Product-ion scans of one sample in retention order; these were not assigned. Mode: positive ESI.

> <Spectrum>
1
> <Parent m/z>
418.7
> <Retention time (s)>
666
peak,m/z,Int.
1,83.1,3
2,101.2,6
3,111.2,17
4,113.2,3
5,129.2,12
6,147.2,5
7,165.3,3
8,183.3,7
9,201.3,51
10,202.3,5
11,255.4,5
12,273.4,6
13,341.5,3
14,387.6,3
15,401.6,100
16,402.6,21

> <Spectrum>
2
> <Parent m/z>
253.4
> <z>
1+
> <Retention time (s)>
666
peak,m/z,Int.
1,57.1,27
2,81.2,24
3,93.2,14
4,95.2,33
5,107.2,18
6,109.2,13
7,119.2,14
8,133.2,14
9,135.3,15
10,175.3,17
11,189.4,23
12,193.3,14
13,221.4,60
14,225.4,65
15,239.4,15
16,253.4,100

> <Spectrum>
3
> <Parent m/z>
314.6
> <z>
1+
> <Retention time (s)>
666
peak,m/z,Int.
1,58.1,12
2,71.2,2
3,95.2,2
4,107.2,1
5,109.2,1
6,111.2,2
7,118.2,18
8,149.2,2
9,173.5,2
10,209.4,1
11,237.4,2
12,247.4,2
13,255.4,2
14,265.4,3
15,283.5,3
16,314.6,100

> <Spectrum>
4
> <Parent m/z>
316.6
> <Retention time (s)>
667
peak,m/z,Int.
1,81.2,14
2,95.2,18
3,107.2,9
4,109.2,26
5,121.2,28
6,123.2,14
7,125.2,28
8,135.3,8
9,147.3,7
10,203.4,100
11,204.4,10
12,221.4,19
13,249.4,13
14,267.5,19
15,299.5,10
16,316.6,13

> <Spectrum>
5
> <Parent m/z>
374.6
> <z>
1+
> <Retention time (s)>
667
peak,m/z,Int.
1,95.2,2
2,165.2,100
3,166.2,8
4,247.4,4
5,265.4,15
6,275.4,8
7,279.5,2
8,293.5,52
9,294.5,10
10,307.5,6
11,325.5,5
12,333.5,29
13,334.5,6
14,357.6,2

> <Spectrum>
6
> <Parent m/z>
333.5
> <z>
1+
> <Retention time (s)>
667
peak,m/z,Int.
1,69.1,2
2,81.2,2
3,109.2,2
4,111.2,3
5,125.2,2
6,165.2,71
7,166.2,100
8,167.2,81
9,168.2,4
10,185.3,7
11,201.3,14
12,257.4,3
13,275.4,3
14,303.5,3
15,303.5,4
16,317.5,3

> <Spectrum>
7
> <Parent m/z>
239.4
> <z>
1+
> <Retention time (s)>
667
peak,m/z,Int.
1,67.1,6
2,81.2,10
3,93.2,8
4,95.2,19
5,97.2,8
6,109.2,9
7,119.2,7
8,123.2,19
9,137.2,6
10,165.3,22
11,175.3,11
12,185.3,6
13,193.3,7
14,207.3,8
15,221.4,100
16,239.4,35

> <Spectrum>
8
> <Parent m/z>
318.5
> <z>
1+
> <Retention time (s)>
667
peak,m/z,Int.
1,67.1,17
2,81.2,19
3,95.2,27
4,107.2,13
5,111.2,17
6,131.2,12
7,149.3,14
8,153.2,13
9,173.3,100
10,175.3,16
11,191.3,69
12,193.4,18
13,219.4,13
14,223.4,90
15,237.4,29
16,269.4,39

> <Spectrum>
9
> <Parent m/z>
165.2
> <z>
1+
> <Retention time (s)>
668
peak,m/z,Int.
1,67.1,1
2,79.1,3
3,81.2,2
4,81.9,1
5,95.1,4
6,95.2,1
7,105.1,1
8,107.1,7
9,107.2,2
10,109.2,1
11,119.2,1
12,122.2,14
13,124.2,1
14,135.2,1
15,150.2,13
16,165.2,100
17,165.3,1
18,165.3,7

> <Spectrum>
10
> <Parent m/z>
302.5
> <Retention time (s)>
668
peak,m/z,Int.
1,57.1,6
2,81.2,7
3,95.2,8
4,107.2,4
5,109.2,4
6,119.2,4
7,133.2,5
8,135.3,4
9,149.3,4
10,174.3,6
11,189.4,12
12,225.4,47
13,229.3,8
14,235.4,4
15,253.4,100
16,254.4,7
17,271.4,46

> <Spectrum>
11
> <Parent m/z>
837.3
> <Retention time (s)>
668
peak,m/z,Int.
1,98.5,5
2,100.6,6
3,108.9,6
4,110.3,5
5,112.6,5
6,133.3,7
7,163.1,7
8,165.2,11
9,173.5,100
10,187.1,7
11,192.6,8
12,246.8,9
13,288.6,11
14,429.7,9
15,757.4,8
16,837.4,14

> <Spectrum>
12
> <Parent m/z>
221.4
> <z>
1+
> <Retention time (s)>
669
peak,m/z,Int.
1,67.1,28
2,81.2,39
3,93.2,35
4,95.2,80
5,105.2,35
6,107.2,25
7,112.1,8
8,119.2,48
9,123.2,100
10,133.2,37
11,137.2,64
12,163.2,10
13,173.5,27
14,175.3,99
15,185.3,85
16,193.3,46
17,203.3,69
18,221.4,98

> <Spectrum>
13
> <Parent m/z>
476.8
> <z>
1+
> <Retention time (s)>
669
peak,m/z,Int.
1,81.2,2
2,109.2,2
3,119.2,2
4,123.2,2
5,148.2,3
6,149.2,2
7,171.3,2
8,173.5,3
9,285.5,3
10,313.5,2
11,381.6,2
12,385.5,2
13,399.6,2
14,427.6,2
15,441.7,3
16,459.7,4
17,476.7,2
18,476.8,100

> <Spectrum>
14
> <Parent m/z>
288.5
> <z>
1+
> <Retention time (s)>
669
peak,m/z,Int.
1,81.2,6
2,88.2,6
3,95.2,6
4,106.2,12
5,133.2,6
6,146.8,2
7,146.9,2
8,175.3,17
9,185.3,9
10,193.4,16
11,203.3,11
12,221.4,100
13,222.4,7
14,239.4,40
15,253.4,13
16,257.4,46
17,271.5,16
18,288.6,62

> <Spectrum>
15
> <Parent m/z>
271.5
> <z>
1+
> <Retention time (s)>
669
peak,m/z,Int.
1,81.2,5
2,95.2,8
3,109.2,6
4,119.2,9
5,123.2,10
6,133.2,7
7,137.2,7
8,175.3,28
9,185.3,13
10,193.4,21
11,203.3,18
12,221.4,100
13,239.4,39
14,253.4,7
15,257.4,17
16,271.4,12

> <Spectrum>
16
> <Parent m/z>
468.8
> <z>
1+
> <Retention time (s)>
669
peak,m/z,Int.
1,86.2,9
2,89.1,2
3,104.2,70
4,105.2,3
5,173.5,4
6,184.3,100
7,185.3,5
8,239.4,4
9,285.5,3
10,341.5,2
11,387.6,2
12,419.6,4
13,420.6,2
14,433.7,3
15,433.7,2
16,450.7,11
17,451.7,3
18,468.8,76

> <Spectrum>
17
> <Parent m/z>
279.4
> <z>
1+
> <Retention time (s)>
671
peak,m/z,Int.
1,69.1,2
2,81.2,4
3,95.2,3
4,109.2,2
5,121.2,3
6,149.2,3
7,149.2,2
8,159.3,3
9,173.5,5
10,219.3,42
11,219.4,3
12,229.3,3
13,247.4,6
14,261.4,4
15,279.4,100
16,279.4,2
17,279.4,5
18,279.5,11

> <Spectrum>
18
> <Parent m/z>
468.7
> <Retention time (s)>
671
peak,m/z,Int.
1,86.2,9
2,89.1,6
3,104.2,71
4,105.2,3
5,109.2,3
6,173.5,3
7,173.5,3
8,184.3,100
9,185.3,3
10,239.4,5
11,285.5,4
12,359.5,3
13,401.6,4
14,419.6,7
15,433.7,3
16,450.7,9
17,451.7,4
18,468.8,57

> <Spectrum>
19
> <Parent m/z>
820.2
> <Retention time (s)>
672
peak,m/z,Int.
1,105.2,8
2,166.2,9
3,169.3,8
4,173.5,100
5,193.3,9
6,214.3,9
7,246.5,8
8,248.3,8
9,249.4,8
10,298.6,38
11,299.6,13
12,326.0,8
13,373.0,8
14,397.2,9
15,451.9,11
16,455.6,8
17,532.5,9
18,774.4,9

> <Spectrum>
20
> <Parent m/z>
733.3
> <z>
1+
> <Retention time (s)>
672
peak,m/z,Int.
1,99.2,4
2,115.2,16
3,117.2,100
4,118.2,8
5,158.3,6
6,173.5,6
7,173.5,26
8,175.3,73
9,176.3,6
10,233.4,41
11,234.4,4
12,291.5,20
13,298.6,7
14,349.6,8
15,465.8,4
16,716.2,15
17,717.2,12
18,733.3,46

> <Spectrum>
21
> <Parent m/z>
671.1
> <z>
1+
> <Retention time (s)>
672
peak,m/z,Int.
1,81.2,10
2,85.1,11
3,95.2,11
4,97.1,9
5,121.2,16
6,123.2,10
7,135.3,17
8,145.2,13
9,163.2,14
10,173.5,28
11,219.4,42
12,237.5,90
13,238.5,15
14,255.5,15
15,311.6,86
16,312.6,22
17,329.6,100
18,330.6,21

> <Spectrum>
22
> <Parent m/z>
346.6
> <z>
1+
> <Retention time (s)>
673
peak,m/z,Int.
1,67.1,23
2,81.2,39
3,95.2,50
4,109.2,35
5,121.2,24
6,123.2,22
7,135.3,24
8,215.4,46
9,233.4,46
10,251.4,49
11,261.4,27
12,265.5,100
13,279.5,38
14,297.5,26
15,311.5,34
16,315.5,21

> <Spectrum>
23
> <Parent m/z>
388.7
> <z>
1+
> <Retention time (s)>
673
peak,m/z,Int.
1,95.2,30
2,129.2,23
3,173.5,24
4,261.4,47
5,275.5,25
6,289.5,31
7,293.5,35
8,297.4,25
9,303.5,41
10,307.5,38
11,321.5,100
12,339.6,49
13,357.5,24
14,371.6,23
15,371.6,24
16,388.6,24
17,388.7,15

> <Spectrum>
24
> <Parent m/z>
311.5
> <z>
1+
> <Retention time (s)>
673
peak,m/z,Int.
1,69.1,39
2,71.2,48
3,95.2,42
4,99.2,35
5,101.1,27
6,109.2,45
7,111.2,69
8,123.2,49
9,135.2,21
10,143.2,71
11,195.3,51
12,196.3,100
13,201.3,53
14,229.3,40
15,233.4,54
16,247.4,35
17,261.4,72
18,270.4,60

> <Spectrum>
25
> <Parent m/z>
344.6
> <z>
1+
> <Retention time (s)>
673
peak,m/z,Int.
1,81.2,27
2,93.2,18
3,95.2,24
4,107.2,22
5,109.2,20
6,111.2,25
7,119.2,19
8,121.2,24
9,135.3,21
10,139.2,21
11,249.4,38
12,259.4,26
13,277.5,89
14,285.4,19
15,295.5,100
16,296.5,18
17,344.7,41

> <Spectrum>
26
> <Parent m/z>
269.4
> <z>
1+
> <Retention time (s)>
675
peak,m/z,Int.
1,57.1,14
2,95.2,13
3,107.2,13
4,109.2,30
5,135.2,19
6,137.2,13
7,139.2,19
8,149.3,21
9,151.3,17
10,167.3,28
11,191.3,9
12,195.3,100
13,237.4,14
14,251.4,10
15,255.4,11
16,269.4,22

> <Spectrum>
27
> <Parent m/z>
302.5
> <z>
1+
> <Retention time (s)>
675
peak,m/z,Int.
1,57.1,14
2,69.1,4
3,81.2,5
4,85.1,4
5,93.2,4
6,95.1,5
7,95.2,7
8,107.2,4
9,119.2,5
10,133.2,5
11,135.3,11
12,189.4,11
13,225.4,36
14,235.4,14
15,253.4,100
16,254.4,8

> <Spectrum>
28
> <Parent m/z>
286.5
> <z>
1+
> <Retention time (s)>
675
peak,m/z,Int.
1,95.2,7
2,109.2,13
3,135.2,8
4,137.2,7
5,139.2,9
6,146.8,2
7,149.3,9
8,151.3,9
9,191.3,9
10,193.4,10
11,195.3,100
12,236.4,8
13,237.4,8
14,251.4,7
15,254.4,11
16,254.5,7
17,269.4,91

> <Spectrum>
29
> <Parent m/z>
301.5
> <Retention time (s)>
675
peak,m/z,Int.
1,95.2,12
2,97.2,8
3,107.2,11
4,113.2,10
5,125.2,9
6,149.3,12
7,167.3,75
8,173.3,11
9,191.3,9
10,201.3,15
11,209.4,16
12,219.4,17
13,225.4,13
14,237.4,61
15,253.4,34
16,255.4,100

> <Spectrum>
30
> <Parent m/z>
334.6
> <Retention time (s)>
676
peak,m/z,Int.
1,69.1,50
2,83.2,47
3,111.2,73
4,125.2,20
5,129.2,97
6,139.2,14
7,143.2,73
8,143.2,31
9,157.2,34
10,165.2,39
11,166.2,36
12,173.5,24
13,175.3,100
14,189.3,77
15,193.3,27
16,334.6,14
17,334.7,9

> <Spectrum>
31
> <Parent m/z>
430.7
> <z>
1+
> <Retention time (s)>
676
peak,m/z,Int.
1,107.2,10
2,121.2,9
3,123.2,10
4,137.2,9
5,147.3,9
6,173.5,12
7,173.5,8
8,195.3,9
9,289.5,21
10,303.5,18
11,331.5,100
12,332.5,19
13,349.5,10
14,363.6,36
15,381.6,15
16,413.6,12
17,430.7,12
18,430.7,6

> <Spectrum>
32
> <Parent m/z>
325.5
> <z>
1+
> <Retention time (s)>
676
peak,m/z,Int.
1,79.1,29
2,95.2,36
3,109.2,54
4,121.2,31
5,135.2,27
6,139.2,31
7,153.2,42
8,167.2,76
9,195.3,100
10,223.4,29
11,237.3,29
12,247.4,26
13,269.4,89
14,275.4,63
15,284.6,30
16,293.5,42
17,325.5,48

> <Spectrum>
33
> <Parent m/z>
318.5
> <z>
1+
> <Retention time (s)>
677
peak,m/z,Int.
1,95.2,5
2,97.2,5
3,107.2,5
4,113.2,5
5,149.3,5
6,167.3,38
7,173.3,5
8,191.3,5
9,201.3,8
10,209.4,10
11,219.4,8
12,237.4,21
13,241.4,5
14,255.4,100
15,256.4,10
16,269.4,27

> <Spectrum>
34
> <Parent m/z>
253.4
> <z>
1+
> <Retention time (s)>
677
peak,m/z,Int.
1,55.1,6
2,67.1,9
3,79.1,8
4,81.2,12
5,83.1,19
6,93.2,11
7,95.2,16
8,97.2,13
9,107.2,16
10,113.2,10
11,125.2,10
12,146.9,2
13,149.3,18
14,167.3,100
15,181.3,8
16,201.3,7
17,209.4,9
18,237.4,33

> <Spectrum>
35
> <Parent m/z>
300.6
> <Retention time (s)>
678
peak,m/z,Int.
1,57.1,10
2,58.1,20
3,71.2,5
4,81.2,5
5,95.2,6
6,97.2,5
7,104.2,20
8,107.2,5
9,149.3,6
10,167.3,24
11,201.3,5
12,209.4,6
13,219.4,6
14,237.4,26
15,255.4,44
16,300.6,100

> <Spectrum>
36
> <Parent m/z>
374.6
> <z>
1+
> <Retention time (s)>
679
peak,m/z,Int.
1,95.2,5
2,137.2,3
3,165.3,4
4,173.5,4
5,209.4,3
6,237.4,10
7,247.4,8
8,265.4,55
9,266.4,9
10,275.4,9
11,289.5,3
12,293.5,100
13,294.5,19
14,307.5,11
15,307.5,3
16,325.5,10
17,374.7,2

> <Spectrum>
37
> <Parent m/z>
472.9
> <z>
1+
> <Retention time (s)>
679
peak,m/z,Int.
1,88.2,5
2,95.2,3
3,107.2,4
4,109.2,3
5,123.2,3
6,125.2,3
7,163.3,3
8,173.5,9
9,229.4,34
10,230.4,4
11,243.4,3
12,270.5,56
13,271.6,10
14,391.6,3
15,405.6,3
16,441.7,3
17,472.7,6
18,472.9,100

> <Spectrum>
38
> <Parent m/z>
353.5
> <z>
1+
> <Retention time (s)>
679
peak,m/z,Int.
1,83.1,23
2,163.2,19
3,191.3,18
4,205.3,25
5,219.4,52
6,233.3,100
7,233.4,26
8,235.4,23
9,243.4,26
10,261.4,49
11,265.4,66
12,275.4,22
13,289.4,23
14,321.5,90
15,322.5,17
16,353.5,31

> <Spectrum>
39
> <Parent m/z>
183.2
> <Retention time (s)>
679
peak,m/z,Int.
1,57.0,23
2,60.0,34
3,67.1,7
4,73.0,9
5,81.2,7
6,91.0,7
7,95.2,8
8,101.1,23
9,114.1,100
10,119.1,84
11,123.2,14
12,132.1,19
13,142.1,20
14,142.1,70
15,155.1,19
16,160.1,10
17,173.5,12
18,183.4,8

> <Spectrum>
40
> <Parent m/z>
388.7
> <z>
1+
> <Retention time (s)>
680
peak,m/z,Int.
1,95.2,14
2,111.2,11
3,115.2,7
4,121.2,20
5,167.3,11
6,173.5,17
7,201.4,10
8,225.4,14
9,243.4,20
10,261.4,100
11,262.4,16
12,275.5,32
13,289.5,18
14,307.5,76
15,308.5,13
16,339.6,42
17,340.6,11
18,388.7,5

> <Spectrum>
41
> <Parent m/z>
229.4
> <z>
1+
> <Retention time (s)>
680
peak,m/z,Int.
1,57.1,31
2,69.1,15
3,74.2,9
4,81.2,16
5,83.2,9
6,95.2,32
7,109.2,11
8,122.1,5
9,128.1,6
10,130.3,100
11,133.2,7
12,151.3,11
13,156.3,8
14,161.3,8
15,197.3,8
16,215.4,23
17,229.3,7
18,229.5,28

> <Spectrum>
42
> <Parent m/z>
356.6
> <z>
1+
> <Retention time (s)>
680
peak,m/z,Int.
1,81.2,12
2,93.2,6
3,95.2,14
4,109.2,8
5,123.2,17
6,123.2,7
7,139.2,6
8,140.2,35
9,141.2,8
10,158.3,100
11,173.5,7
12,176.3,47
13,247.4,6
14,297.4,8
15,307.5,8
16,338.6,19
17,339.6,7
18,356.6,53

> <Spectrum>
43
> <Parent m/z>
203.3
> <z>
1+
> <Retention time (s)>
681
peak,m/z,Int.
1,53.0,1
2,55.1,6
3,79.1,8
4,81.2,32
5,83.1,22
6,119.2,6
7,121.2,1
8,121.2,11
9,133.2,4
10,135.2,4
11,147.2,13
12,161.3,18
13,170.3,6
14,173.5,5
15,175.3,5
16,185.3,5
17,203.3,4
18,203.3,100

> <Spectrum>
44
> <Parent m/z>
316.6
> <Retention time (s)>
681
peak,m/z,Int.
1,81.2,7
2,95.2,9
3,109.2,6
4,111.2,5
5,111.2,8
6,115.2,5
7,121.2,6
8,173.5,5
9,203.4,14
10,239.4,14
11,249.4,6
12,267.5,100
13,268.5,12
14,299.5,5
15,316.6,24
16,316.6,12

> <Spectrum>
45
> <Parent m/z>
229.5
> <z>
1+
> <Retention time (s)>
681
peak,m/z,Int.
1,57.1,29
2,69.1,6
3,74.2,8
4,81.2,5
5,83.2,4
6,95.2,11
7,109.2,5
8,128.1,5
9,130.3,100
10,133.2,5
11,151.3,7
12,156.3,6
13,173.5,13
14,215.4,10
15,229.3,6
16,229.4,4
17,229.5,25

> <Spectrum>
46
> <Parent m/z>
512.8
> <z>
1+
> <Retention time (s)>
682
peak,m/z,Int.
1,89.1,92
2,107.2,21
3,109.2,29
4,121.2,20
5,131.2,19
6,133.2,73
7,133.2,20
8,135.2,19
9,173.5,97
10,177.3,24
11,195.3,19
12,245.4,20
13,270.5,90
14,271.5,100
15,371.6,57
16,465.7,23
17,497.7,33
18,497.9,37

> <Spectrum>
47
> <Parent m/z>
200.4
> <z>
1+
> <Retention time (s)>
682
peak,m/z,Int.
1,56.0,9
2,57.1,9
3,74.2,15
4,77.0,6
5,88.2,11
6,95.0,5
7,115.1,13
8,118.1,23
9,130.3,17
10,132.1,5
11,136.1,6
12,144.3,11
13,159.1,8
14,159.1,7
15,173.5,12
16,173.5,10
17,200.3,55
18,200.4,100

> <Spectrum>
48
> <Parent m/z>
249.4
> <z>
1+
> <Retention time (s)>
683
peak,m/z,Int.
1,59.1,15
2,69.1,13
3,81.2,13
4,85.0,10
5,103.1,5
6,107.2,16
7,121.2,12
8,133.2,18
9,147.3,14
10,163.3,15
11,173.3,14
12,173.5,12
13,189.4,16
14,203.4,16
15,207.4,12
16,213.4,36
17,231.4,20
18,249.4,100

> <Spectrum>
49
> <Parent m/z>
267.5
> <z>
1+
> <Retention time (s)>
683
peak,m/z,Int.
1,57.1,15
2,69.1,16
3,81.2,22
4,93.2,18
5,95.2,32
6,104.1,6
7,107.2,20
8,109.2,24
9,119.0,6
10,121.2,27
11,137.2,23
12,147.3,16
13,173.5,35
14,189.4,18
15,235.4,31
16,235.4,28
17,239.4,16
18,267.5,100

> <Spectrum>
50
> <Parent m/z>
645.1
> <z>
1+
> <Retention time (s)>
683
peak,m/z,Int.
1,87.1,13
2,89.1,4
3,117.2,6
4,133.2,3
5,145.2,100
6,146.2,4
7,146.9,2
8,146.9,2
9,173.5,3
10,173.5,2
11,175.3,3
12,191.3,2
13,203.3,4
14,312.9,2
15,459.7,2
16,628.1,2
17,644.9,2
18,645.1,11

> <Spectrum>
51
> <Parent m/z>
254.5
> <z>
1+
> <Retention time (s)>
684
peak,m/z,Int.
1,55.1,16
2,57.1,16
3,67.1,23
4,69.1,30
5,81.2,23
6,83.2,18
7,91.1,7
8,95.2,33
9,107.2,17
10,109.2,25
11,121.2,16
12,135.3,19
13,173.5,16
14,174.1,5
15,198.3,92
16,208.4,34
17,254.4,56
18,254.5,100

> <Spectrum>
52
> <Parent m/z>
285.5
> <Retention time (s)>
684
peak,m/z,Int.
1,69.1,24
2,81.2,17
3,95.2,33
4,107.2,15
5,109.2,19
6,119.2,15
7,121.2,15
8,133.2,18
9,189.4,21
10,207.4,16
11,217.4,16
12,235.4,44
13,253.4,32
14,254.5,100
15,285.5,16
16,285.5,15

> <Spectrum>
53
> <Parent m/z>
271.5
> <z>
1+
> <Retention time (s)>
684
peak,m/z,Int.
1,69.1,10
2,81.2,10
3,95.2,17
4,96.2,13
5,109.2,10
6,119.2,15
7,120.2,16
8,138.2,12
9,146.9,5
10,146.9,4
11,175.3,10
12,176.3,44
13,186.3,18
14,194.4,27
15,204.3,21
16,222.4,39
17,240.4,38
18,258.4,100

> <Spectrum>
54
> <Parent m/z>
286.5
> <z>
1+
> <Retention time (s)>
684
peak,m/z,Int.
1,67.1,6
2,69.1,9
3,81.2,8
4,83.2,7
5,95.2,13
6,97.2,5
7,109.2,10
8,121.2,9
9,135.3,11
10,138.3,4
11,152.3,5
12,191.4,13
13,208.4,13
14,209.4,7
15,254.5,100
16,255.5,6

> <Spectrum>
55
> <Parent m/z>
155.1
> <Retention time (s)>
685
peak,m/z,Int.
1,55.1,8
2,63.0,7
3,67.1,9
4,73.0,31
5,73.1,26
6,79.3,5
7,81.2,8
8,91.0,13
9,91.1,7
10,95.2,11
11,102.6,9
12,114.1,34
13,114.2,100
14,128.0,5
15,132.1,11
16,155.1,14
17,155.2,5
18,155.3,46

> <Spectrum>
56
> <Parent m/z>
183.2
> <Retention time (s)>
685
peak,m/z,Int.
1,57.0,10
2,60.0,25
3,73.0,16
4,95.2,6
5,109.2,5
6,114.1,69
7,119.1,48
8,123.2,6
9,132.1,26
10,142.1,100
11,155.1,63
12,155.3,8
13,160.1,7
14,173.5,10
15,173.5,9
16,183.2,18
17,183.2,6
18,183.3,7

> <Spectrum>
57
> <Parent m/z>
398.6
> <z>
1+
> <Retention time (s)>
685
peak,m/z,Int.
1,95.2,11
2,105.1,24
3,109.2,11
4,115.2,6
5,121.2,10
6,149.2,100
7,150.2,10
8,163.2,11
9,173.5,27
10,215.3,75
11,271.4,13
12,279.4,10
13,303.5,10
14,303.5,11
15,331.5,14
16,349.5,11
17,363.5,26
18,363.6,12

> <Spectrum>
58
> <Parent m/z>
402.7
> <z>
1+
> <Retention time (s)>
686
peak,m/z,Int.
1,69.1,5
2,95.2,10
3,121.2,10
4,153.2,6
5,173.5,7
6,275.5,7
7,283.5,100
8,284.5,9
9,289.5,15
10,307.5,7
11,317.5,6
12,335.6,7
13,353.6,7
14,371.6,6
15,385.6,8
16,402.6,7
17,402.8,36
18,402.8,3

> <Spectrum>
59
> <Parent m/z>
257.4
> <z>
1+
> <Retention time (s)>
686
peak,m/z,Int.
1,55.1,4
2,69.1,15
3,81.2,18
4,83.2,16
5,95.2,32
6,109.2,20
7,119.2,26
8,123.2,14
9,133.2,17
10,137.2,20
11,175.3,52
12,185.3,17
13,193.3,28
14,203.3,16
15,221.4,24
16,257.4,15
17,257.4,100

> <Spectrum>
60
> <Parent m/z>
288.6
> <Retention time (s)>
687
peak,m/z,Int.
1,88.2,12
2,95.2,15
3,106.2,11
4,109.2,14
5,119.2,13
6,133.2,10
7,173.5,11
8,175.3,29
9,193.3,22
10,203.3,13
11,221.4,35
12,239.4,26
13,253.4,20
14,257.4,71
15,258.4,11
16,288.6,100

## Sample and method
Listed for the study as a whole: Synechococcus, environmental samples
MS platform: Orbitrap ID-X
Method: Orbitrap ID-X, positive mode, MS2
Extract: PPL solid-phase extraction
Dataset: DOM Interlab-LCMS 2021 - lab13
